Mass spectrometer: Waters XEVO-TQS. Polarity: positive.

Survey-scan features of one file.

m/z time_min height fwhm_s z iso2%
175.114 5.62 3.0e7 10 - -
211.038 5.62 2.9e7 8 - -
174.922 5.62 2.8e7 6 - -
211.358 5.62 2.8e7 8 - -
251.123 5.62 2.8e7 8 - -
229.544 5.62 2.8e7 6 - -
210.974 5.62 2.8e7 12 - -
211.166 5.62 2.7e7 8 - -
211.294 5.62 2.6e7 8 - -
192.980 5.62 2.6e7 8 - -
210.910 5.62 2.6e7 8 - -
250.931 5.62 2.5e7 8 - -
251.059 5.62 2.5e7 8 - -
193.172 5.62 2.5e7 8 - -
251.379 5.62 2.4e7 8 - -
193.236 5.62 2.4e7 8 - -
249.586 5.62 2.4e7 12 - -
193.300 5.62 2.3e7 8 - -
193.044 5.62 2.3e7 8 - -
234.026 5.62 2.3e7 82 - -
192.916 5.62 2.3e7 6 - -
251.251 5.62 2.2e7 8 - -
251.315 5.62 2.2e7 8 - -
193.108 5.62 2.2e7 6 - -
250.867 5.62 2.2e7 8 - -
250.995 5.62 2.1e7 8 - -
266.235 5.62 2.1e7 8 - -
192.788 5.62 2.0e7 6 - -
251.443 5.62 1.9e7 8 - -
193.428 5.62 1.9e7 6 - -
266.171 5.62 1.9e7 8 - -
234.282 5.62 1.9e7 53 - -
266.107 5.62 1.9e7 6 - -
293.320 5.62 1.8e7 35 - -
265.978 5.62 1.8e7 8 - -
293.128 5.62 1.8e7 61 - -
266.363 5.62 1.8e7 10 - -
293.256 5.62 1.7e7 59 - -
266.299 5.62 1.7e7 10 - -
234.346 5.62 1.7e7 73 - -
292.808 5.62 1.7e7 35 - -
266.427 5.62 1.7e7 10 - -
292.872 5.62 1.7e7 49 - -
266.042 5.62 1.7e7 8 - -
293.000 5.62 1.7e7 35 - -
292.936 5.62 1.6e7 55 - -
251.571 5.62 1.6e7 8 - -
293.192 5.62 1.6e7 35 - -
293.064 5.62 1.5e7 61 - -
292.744 5.62 1.5e7 53 - -
293.448 5.62 1.5e7 61 - -
265.786 5.62 1.4e7 10 - -
266.491 5.62 1.4e7 10 - -
292.680 5.62 1.3e7 41 - -
265.850 5.62 1.3e7 8 - -
293.576 5.62 1.2e7 43 - -
293.512 5.62 1.1e7 45 - -
292.615 5.62 1.0e7 20 - -
234.538 5.62 8.4e6 14 - -
178.252 5.62 8.1e6 106 - -
178.060 5.62 8.1e6 116 - -
178.316 5.62 8.0e6 131 - -
178.124 5.62 7.9e6 110 - -
194.325 5.62 7.7e6 24 - -
178.380 5.62 7.4e6 112 - -
194.389 5.62 7.0e6 27 - -
182.030 5.62 6.5e6 35 - -
194.005 5.62 6.3e6 45 - -
194.197 5.62 6.3e6 45 - -
227.367 5.62 6.0e6 57 - -
182.222 5.62 5.9e6 12 - -
236.523 5.62 5.5e6 31 - -
193.876 5.66 7.0e6 35 - -
100.445 5.66 5.7e6 20 - -
265.018 5.69 2.2e7 8 - -
265.210 5.69 2.2e7 8 - -
265.274 5.69 2.1e7 8 - -
265.146 5.69 1.9e7 16 - -
264.890 5.69 1.8e7 10 - -
265.594 5.69 1.2e7 10 - -
145.657 5.69 8.5e6 59 - -
177.867 5.69 8.5e6 104 - -
182.350 5.69 6.5e6 14 - -
117.928 5.69 5.7e6 22 - -
234.090 5.73 2.2e7 77 - -
149.051 5.73 1.6e7 22 - -
148.666 5.73 1.1e7 10 - -
149.371 5.73 1.1e7 24 - -
237.868 5.73 8.4e6 75 - -
217.185 5.73 8.3e6 27 - -
216.801 5.73 8.2e6 22 - -
217.121 5.73 8.1e6 29 - -
217.057 5.73 7.6e6 27 - -
216.865 5.73 7.6e6 24 - -
238.252 5.73 7.5e6 22 - -
237.932 5.73 7.3e6 29 - -
237.676 5.73 7.3e6 84 - -
177.803 5.73 7.1e6 112 - -
238.124 5.73 6.7e6 37 - -
237.804 5.73 6.4e6 8 - -
